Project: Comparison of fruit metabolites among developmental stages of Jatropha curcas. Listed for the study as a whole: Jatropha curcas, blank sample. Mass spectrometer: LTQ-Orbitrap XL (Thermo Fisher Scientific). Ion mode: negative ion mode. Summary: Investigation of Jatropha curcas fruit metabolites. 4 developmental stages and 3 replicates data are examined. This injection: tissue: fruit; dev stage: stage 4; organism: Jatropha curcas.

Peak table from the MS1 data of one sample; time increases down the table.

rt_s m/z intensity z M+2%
1105 652.074 9.4e4 - -
1105 631.223 9.2e4 - -
1105 919.250 7.8e4 1 -
1106 447.150 5.3e5 1 -
1106 632.060 4.1e5 1 -
1106 119.050 2.8e5 - -
1106 770.194 2.8e5 2 -
1106 951.487 2.0e5 1 -
1106 744.080 1.9e5 2 -
1106 435.059 1.5e5 - -
1106 337.104 1.2e5 - -
1106 913.130 9.7e4 2 -
1106 1095.732 7.9e4 - -
1108 831.179 6.7e5 2 -
1108 557.061 6.0e5 1 69
1108 517.155 4.7e5 1 -
1108 173.045 4.3e5 - -
1108 675.693 4.3e5 - -
1108 1013.291 3.9e5 1 -
1108 739.244 3.8e5 1 -
1108 844.241 3.7e5 2 -
1108 1000.228 3.7e5 2 -
1108 697.173 2.5e5 1 -
1108 1437.778 2.1e5 1 39
1108 803.202 1.9e5 1 -
1108 1156.217 1.6e5 2 -
1108 427.087 1.6e5 1 -
1108 939.244 1.5e5 1 -
1108 1169.278 1.4e5 - -
1108 471.113 8.9e4 - -
1110 337.100 4.3e5 - -
1110 493.079 2.5e5 2 -
1110 400.088 2.4e5 - -
1110 987.668 1.8e5 - -
1110 373.069 1.7e5 - -
1110 337.080 1.6e5 - -
1110 1325.266 1.5e5 1 -
1110 337.106 1.5e5 - -
1110 713.147 1.5e5 1 -
1110 337.083 1.5e5 - -
1110 163.037 1.4e5 - -
1110 383.098 1.4e5 - -
1110 461.035 1.2e5 - -
1110 337.077 1.2e5 - -
1110 613.045 1.1e5 - -
1110 421.053 8.6e4 - -
1110 378.994 8.6e4 - -
1110 483.077 7.9e4 - -
1111 1167.418 3.8e5 1 -
1111 914.225 1.0e5 2 -
1111 337.073 8.2e4 - -
1113 998.175 3.7e5 1 16
1113 654.040 2.4e5 2 -
1113 685.043 1.8e5 1 31
1113 745.176 1.6e5 2 -
1113 869.036 8.4e4 - -
1113 749.228 8.3e4 - -
1115 597.181 2.1e5 - -
1115 273.043 1.8e5 - -
1115 947.244 8.6e4 - -
1116 576.126 6.0e5 2 -
1116 609.144 5.4e5 1 -
1116 305.077 5.2e5 1 -
1116 457.134 3.0e5 - -
1116 649.154 2.4e5 2 -
1116 485.176 2.2e5 - -
1116 950.087 2.1e5 - -
1116 723.212 9.8e4 - -
1116 777.280 7.7e4 - -
1118 720.157 3.6e5 2 -
1118 385.113 3.4e5 - -
1118 655.150 2.6e5 1 -
1118 629.041 1.1e5 - -
1118 605.082 1.0e5 - -
1118 1081.750 8.8e4 - -
1118 793.186 8.4e4 - -
1120 1145.684 6.0e5 - -
1120 497.129 2.7e5 1 -
1120 267.087 1.7e5 - -
1120 734.222 1.5e5 - -
1120 451.217 1.4e5 - -
1120 451.123 1.3e5 - -
1120 863.102 1.2e5 2 -
1120 697.233 1.1e5 - -
1120 373.113 9.6e4 - -
1120 153.019 8.2e4 - -
1122 784.093 3.1e5 2 -
1122 775.087 1.8e5 2 -
1122 647.051 1.1e5 - -
1123 402.118 3.0e5 1 -
1123 575.030 3.0e5 - -
1123 827.202 2.5e5 1 -
1123 442.924 2.4e5 1 -
1123 605.207 2.0e5 - -
1123 911.201 1.6e5 1 -
1123 381.095 1.3e5 - -
1123 694.227 9.6e4 - -
1123 1180.434 8.1e4 - -
1123 443.082 8.0e4 - -
1123 1019.059 8.0e4 2 -
1123 699.205 7.7e4 - -
1125 635.087 4.8e5 1 7
1125 1448.787 2.0e5 - -
1125 208.063 1.7e5 - -
1125 571.547 1.5e5 - -
1125 669.048 1.3e5 - -
1125 957.053 1.3e5 2 -
1125 492.035 1.2e5 - -
1125 387.165 8.3e4 - -
1125 353.087 7.8e4 - -
1125 199.033 7.5e4 - -
1127 399.092 3.8e5 - -
1127 1003.088 2.2e5 1 -
1127 962.496 1.5e5 - -
1127 215.032 1.2e5 - -
1127 413.097 1.1e5 2 -
1127 712.290 1.0e5 - -
1127 112.986 9.5e4 - -
1127 349.019 8.6e4 - -
1127 474.024 7.6e4 - -
1127 178.051 7.4e4 - -
1129 440.927 5.7e5 - -
1129 438.930 4.0e5 - -
1129 1165.083 3.9e5 1 21
1129 435.222 3.4e5 1 -
1129 528.164 3.1e5 1 -
1129 660.396 2.6e5 1 -
1129 384.078 2.5e5 1 44
1129 350.097 2.5e5 1 -
1129 365.160 2.5e5 - -
1129 411.165 2.4e5 1 -
1129 304.112 2.2e5 - -
1129 395.110 2.1e5 - -
1129 1049.287 2.0e5 - -
1129 593.149 1.8e5 1 -
1129 399.024 1.7e5 1 75
1129 322.122 1.6e5 - -
1129 1037.072 1.5e5 2 -
1129 1319.647 1.5e5 1 80
1129 572.064 1.1e5 - -
1131 305.077 5.1e5 1 -
1131 1146.687 4.3e5 1 13
1131 1178.427 3.5e5 1 -
1131 351.129 3.0e5 1 -
1131 571.045 1.8e5 1 -
1131 1449.791 1.8e5 1 -
1131 359.134 1.5e5 - -
1131 628.060 1.2e5 2 -
1131 833.356 1.0e5 1 64
1131 950.565 9.5e4 - -
1131 1051.284 8.4e4 - -
1131 209.055 7.7e4 - -
1131 1038.077 7.6e4 - -
1132 582.037 2.1e5 2 -
1132 291.014 2.0e5 - -
1132 573.032 2.0e5 2 -
1132 594.048 1.8e5 2 -
1132 562.040 1.7e5 2 -
1132 247.024 1.6e5 - -
1132 565.155 1.5e5 - -
1132 505.154 1.5e5 - -
1132 551.037 9.6e4 2 -
1132 1257.130 7.6e4 - -
1134 493.192 1.0e5 - -
1134 465.019 8.9e4 - -
1136 447.149 3.8e5 1 -
1136 928.242 3.3e5 1 12
1136 799.103 3.0e5 1 47
1136 1143.099 1.5e5 1 -
1136 484.038 9.7e4 2 -
1137 615.110 3.5e5 1 31
1137 1159.274 1.8e5 1 -
1137 577.045 1.6e5 2 -
1137 1125.088 1.5e5 - -
1137 875.202 1.4e5 1 -
1139 352.067 4.8e5 1 -
1139 625.139 4.6e5 1 -
1139 245.081 2.8e5 1 -
1139 615.126 2.4e5 - -
1139 379.066 2.1e5 1 -
1139 513.034 1.5e5 - -
1139 423.092 1.0e5 - -
1139 469.134 9.7e4 - -
1139 642.129 9.0e4 - -
1139 387.038 8.7e4 - -
1141 554.043 5.9e5 2 -
1141 645.180 2.6e5 - -
1141 125.024 2.3e5 - -
1141 355.103 2.1e5 - -
1141 401.108 1.4e5 - -
1141 627.170 1.2e5 - -
1141 221.081 9.4e4 - -
1141 1103.102 8.3e4 2 -
1141 1119.396 7.3e4 - -
1141 205.050 7.3e4 - -
1142 615.170 3.8e5 1 -
1142 865.698 1.3e5 - -
1142 619.165 1.1e5 - -
1142 361.069 9.8e4 - -
1142 167.035 9.6e4 - -
1144 987.093 4.1e5 1 19
1144 375.092 3.3e5 - -
1144 611.160 3.0e5 1 -
1144 421.164 2.5e5 - -
1144 329.087 2.0e5 - -
1144 1442.326 1.4e5 - -
1144 493.043 1.1e5 2 -
1144 678.195 1.0e5 - -
1144 1126.091 9.9e4 - -
1144 545.061 9.4e4 - -
1144 1441.320 8.9e4 - -
1144 268.961 8.0e4 - -
1146 725.207 1.5e5 - -
1146 409.171 1.4e5 - -
1146 869.248 1.3e5 1 -
1146 950.087 1.1e5 - -
1146 915.254 9.6e4 - -
1147 945.244 1.8e5 1 61
1147 1171.094 1.4e5 1 -
1147 1142.118 1.2e5 1 -
1147 134.037 1.2e5 - -
1147 981.497 1.0e5 1 -
1147 435.090 9.6e4 - -
1147 465.070 8.9e4 - -
1147 367.090 8.3e4 - -
1147 199.036 7.4e4 - -
1149 784.238 7.1e5 1 -
1149 471.105 4.3e5 1 33
1149 655.098 4.2e5 1 53
1149 716.212 2.9e5 - -
1149 1197.428 2.3e5 1 21
1149 173.045 2.1e5 - -
1149 430.098 1.6e5 - -
1149 271.061 8.0e4 - -
1149 1142.618 7.8e4 2 -
1151 871.264 1.7e5 - -
1151 1333.163 1.6e5 1 -
1151 137.024 1.4e5 - -
1151 498.124 1.3e5 - -
1151 1091.302 1.2e5 1 -
1151 749.285 1.1e5 - -
1151 387.165 1.0e5 - -
1151 592.007 1.0e5 - -
1153 821.270 3.8e5 1 -
1153 540.046 3.0e5 2 -
1153 965.553 2.9e5 - -
1153 1001.028 2.0e5 1 32
1153 1099.109 1.8e5 1 -
1153 1319.182 1.0e5 - -
1153 451.022 9.6e4 - -
1153 500.011 9.4e4 - -
1153 549.051 9.3e4 2 -
1153 437.025 9.0e4 - -
1154 572.054 3.7e5 2 -
1154 473.017 1.8e5 - -
1154 671.064 1.5e5 - -
1154 417.152 1.2e5 - -
1154 540.171 1.1e5 - -
1154 730.285 9.7e4 - -
1154 597.181 9.6e4 - -
1154 593.005 9.5e4 - -
1154 940.051 8.1e4 2 -
1154 349.113 7.5e4 - -
1154 827.202 7.3e4 - -
1156 958.062 6.5e5 2 -
1156 949.057 1.9e5 2 -
1156 1127.106 1.4e5 - -
1158 493.192 3.5e5 1 -
1158 563.139 1.3e5 1 -
1158 641.171 1.1e5 - -
1158 439.160 7.7e4 - -
1159 1434.101 2.8e5 2 -
1159 371.098 2.4e5 - -
1159 543.243 1.7e5 - -
1159 864.188 1.6e5 2 -
1159 565.155 1.5e5 1 -
1159 1135.129 1.4e5 2 -
1161 387.129 6.5e5 1 -
1161 951.117 3.4e5 1 -
1161 951.018 2.8e5 1 -
1161 990.049 1.9e5 1 -
1161 1171.042 1.8e5 1 64
1161 1300.681 1.5e5 2 -
1161 891.198 1.0e5 - -
1161 452.532 9.5e4 - -
1161 646.098 9.1e4 - -
1161 1025.375 8.7e4 1 -
1161 509.026 8.5e4 - -
1161 970.050 8.5e4 2 -
1162 1125.627 5.1e5 2 -
1162 585.017 2.7e5 2 -
1162 933.061 2.6e5 1 -
1162 1300.182 2.5e5 1 30
1162 952.011 1.1e5 - -
1162 453.038 1.1e5 2 -
1162 1049.040 1.0e5 1 -
1162 1258.270 9.6e4 2 -
1162 1041.068 9.3e4 1 -
1162 1418.620 8.1e4 - -
1162 586.517 7.6e4 - -
1164 951.104 6.0e5 1 -
1164 951.008 2.7e5 1 -
1164 431.191 1.9e5 - -
1164 951.130 1.8e5 - -
1164 1436.111 1.5e5 - -
1164 1418.108 1.0e5 - -
1164 950.933 9.3e4 - -
1164 950.952 8.8e4 - -
1164 952.149 7.9e4 - -
1164 494.018 7.6e4 - -
1166 493.021 2.1e5 2 -
1166 452.030 2.0e5 - -
1166 166.998 9.3e4 - -
1166 1366.738 8.8e4 2 -
1166 1025.877 8.2e4 - -
1166 951.190 7.7e4 - -
1168 729.260 3.5e5 1 -
1168 989.045 3.5e5 - -
1168 865.296 3.3e5 1 -
1168 890.196 2.6e5 2 -
1168 498.035 1.8e5 2 -
1168 1013.073 1.6e5 1 37
1168 431.119 7.8e4 - -
1169 585.218 6.8e5 1 -
1169 1040.593 1.0e5 - -
1171 997.078 2.6e5 1 -
1171 495.113 1.5e5 - -
1171 577.046 1.1e5 2 -
1171 449.108 1.1e5 - -
1171 1204.636 1.0e5 2 -
1172 572.031 3.4e5 2 -
1172 1145.070 3.2e5 1 25
1172 1037.072 2.4e5 2 -
1172 553.192 2.2e5 1 -
1172 969.206 1.2e5 2 -
1172 1104.386 1.1e5 2 -
1172 483.030 1.1e5 - -
1172 1293.157 8.3e4 2 -
1172 521.223 8.2e4 - -
1174 1118.099 4.5e5 2 -
1174 967.068 3.3e5 1 -
1174 664.028 2.9e5 2 -
1174 1116.084 1.5e5 2 -
1174 791.260 1.5e5 - -
1174 1123.072 1.3e5 1 -
1174 588.037 1.2e5 2 -
1174 175.025 1.1e5 - -
1174 549.051 8.6e4 - -
1174 1008.219 8.4e4 2 -
1174 1109.034 8.0e4 1 -
1174 1283.645 7.6e4 2 -
1174 1458.203 7.3e4 - -
1176 467.035 6.7e5 2 -
1176 867.312 2.6e5 1 -
1176 387.202 1.8e5 - -
1176 769.203 1.8e5 - -
1176 371.098 1.5e5 - -
1176 973.079 1.5e5 - -
1176 1099.109 1.3e5 1 -
1176 474.025 1.1e5 2 -
1176 423.178 1.1e5 - -
1176 736.311 1.0e5 1 -
1176 586.051 9.5e4 - -
1176 1107.078 8.8e4 - -
1177 1039.089 3.8e5 2 -
1177 463.051 2.6e5 1 -
1177 720.158 1.5e5 2 -
1177 305.077 1.2e5 - -
1177 1125.591 1.1e5 2 -
1177 607.170 7.9e4 - -
1177 377.181 7.6e4 - -
1177 261.088 7.6e4 - -
1179 1019.083 1.4e5 1 -
1179 732.098 1.3e5 - -
1179 1146.118 1.1e5 1 -
1179 557.023 7.6e4 - -
1179 1152.249 7.4e4 - -
1181 401.108 3.6e5 - -
1181 344.988 2.2e5 - -
1181 704.212 1.9e5 - -
1181 551.176 1.8e5 - -
1181 575.072 1.3e5 - -
1181 391.079 1.2e5 - -
1181 1155.099 9.9e4 1 -
1181 175.040 8.4e4 - -
1182 1127.606 4.8e5 1 -
1182 369.130 4.4e5 1 -
1182 431.191 3.8e5 1 -
1182 323.124 3.5e5 - -
1182 547.238 2.3e5 - -
1182 381.176 1.7e5 - -
1182 468.169 1.5e5 - -
1182 1476.213 1.2e5 1 -
1182 431.119 1.1e5 - -
1182 581.037 9.3e4 - -
1182 741.605 8.6e4 - -
1182 734.223 8.4e4 - -
1184 1145.115 1.7e5 - -
1184 1163.081 1.2e5 1 -
1184 730.285 1.2e5 - -
